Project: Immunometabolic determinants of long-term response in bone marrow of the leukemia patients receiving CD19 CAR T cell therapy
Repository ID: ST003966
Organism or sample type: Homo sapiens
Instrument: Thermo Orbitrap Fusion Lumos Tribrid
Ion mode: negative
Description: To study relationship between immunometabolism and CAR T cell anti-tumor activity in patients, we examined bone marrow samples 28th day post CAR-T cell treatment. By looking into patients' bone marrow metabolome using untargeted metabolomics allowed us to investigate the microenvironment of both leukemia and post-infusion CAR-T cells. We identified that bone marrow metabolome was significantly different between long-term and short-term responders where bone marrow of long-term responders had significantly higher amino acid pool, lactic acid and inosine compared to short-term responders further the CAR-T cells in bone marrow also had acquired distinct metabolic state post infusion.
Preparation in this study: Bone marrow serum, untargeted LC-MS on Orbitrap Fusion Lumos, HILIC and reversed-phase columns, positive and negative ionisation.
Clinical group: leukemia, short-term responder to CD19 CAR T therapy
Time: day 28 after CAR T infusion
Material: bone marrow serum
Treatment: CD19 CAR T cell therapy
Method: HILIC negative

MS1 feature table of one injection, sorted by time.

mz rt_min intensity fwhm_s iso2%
331.2643 0.97 7.9e7 2 -
309.2800 0.97 4.7e7 2 -
415.3069 0.97 1.9e7 3 -
639.5578 0.97 1.1e7 2 -
295.2643 0.97 8.1e6 3 -
333.2801 0.97 6.4e6 2 -
423.3848 0.97 5.8e6 3 -
357.2801 0.97 5.5e6 2 -
641.5723 0.97 3.9e6 2 -
335.2957 0.97 3.3e6 2 -
355.2644 0.97 3.2e6 2 -
397.3325 0.97 3.2e6 2 -
425.4004 0.97 3.1e6 2 -
281.2482 0.98 1.1e9 2 2
303.2330 0.98 2.1e8 2 -
283.2638 0.98 1.8e8 2 2
329.2487 0.98 8.9e7 2 -
305.2486 0.98 7.9e7 2 -
307.2643 0.98 4.4e7 2 -
369.1742 0.98 2.4e7 3 3
411.3848 0.98 1.8e7 2 -
397.3689 0.98 1.7e7 2 -
611.5264 0.98 9.8e6 2 20
409.3691 0.98 7.2e6 2 -
637.5421 0.98 5.4e6 2 -
421.3691 0.98 4.7e6 2 -
413.2913 0.98 3.5e6 3 -
282.2595 0.98 2.3e6 2 -
70.3132 0.98 2.2e6 2 -
427.3797 0.98 1.9e6 2 -
70.3120 0.98 1.5e6 2 -
178.2962 0.98 1.4e6 4 -
279.2331 0.99 9.4e8 2 -
327.2331 0.99 1.0e8 2 -
389.2910 0.99 7.3e7 3 5
301.2174 0.99 2.1e7 2 -
609.5110 0.99 5.6e6 2 -
267.2330 0.99 5.5e6 3 -
269.2488 0.99 5.0e6 2 -
413.3641 0.99 3.3e6 2 -
365.2466 0.99 2.7e6 3 43
407.3534 0.99 2.6e6 3 -
339.2906 0.99 2.2e6 2 -
635.5265 0.99 1.8e6 2 -
117.9286 0.99 1.7e6 62 -
395.3531 0.99 1.4e6 2 -
585.5108 0.99 1.3e6 2 -
255.2330 0.99 1.6e8 3 1
277.2177 0.99 1.3e8 2 -
253.2174 0.99 5.3e7 2 -
439.3797 0.99 4.3e6 2 -
275.2020 0.99 4.2e6 2 -
437.3640 0.99 4.0e6 3 -
447.3121 0.99 3.8e6 2 -
431.3019 0.99 2.8e6 2 -
251.2018 0.99 2.7e6 2 -
561.4886 0.99 2.6e6 3 -
345.2073 0.99 2.4e6 2 -
311.2594 0.99 2.2e6 2 -
241.2174 0.99 2.1e6 4 -
361.2599 0.99 1.6e6 3 -
325.2752 0.99 1.6e6 2 -
261.0150 1.00 2.0e7 2 -
557.4578 1.00 1.8e7 2 -
583.2570 1.00 1.8e7 2 -
295.2279 1.00 1.5e7 2 -
495.4058 1.00 1.4e7 2 -
227.2017 1.00 1.0e7 2 -
559.4729 1.00 8.5e6 2 -
225.1861 1.00 4.8e6 2 -
223.1703 1.00 4.6e6 2 -
461.3642 1.00 2.4e6 3 -
551.4683 1.00 2.0e6 3 -
531.4420 1.00 1.9e6 2 -
403.3583 1.00 1.7e6 3 -
453.3955 1.00 1.4e6 2 -
533.4576 1.00 1.4e6 2 -
463.3796 1.00 1.3e6 2 -
398.0629 1.01 1.6e8 2 3
269.1312 1.01 2.7e7 2 -
223.0518 1.01 1.8e7 2 -
449.3639 1.01 1.6e7 3 -
116.9285 1.01 1.0e7 61 -
202.0423 1.01 9.7e6 2 -
408.1293 1.01 9.1e6 2 -
575.4683 1.01 7.2e6 3 -
501.3953 1.01 5.3e6 2 -
503.4109 1.01 4.7e6 2 -
549.4531 1.01 4.4e6 3 -
577.4839 1.01 4.2e6 3 -
293.2124 1.01 4.1e6 2 -
451.3796 1.01 4.0e6 3 -
433.3328 1.01 3.8e6 4 -
348.1079 1.01 3.7e6 2 -
251.0597 1.01 3.0e6 2 -
555.4421 1.01 3.0e6 2 -
165.0409 1.01 3.0e6 2 -
477.3951 1.01 2.8e6 2 -
529.4265 1.01 2.6e6 2 -
237.0340 1.01 2.0e6 2 -
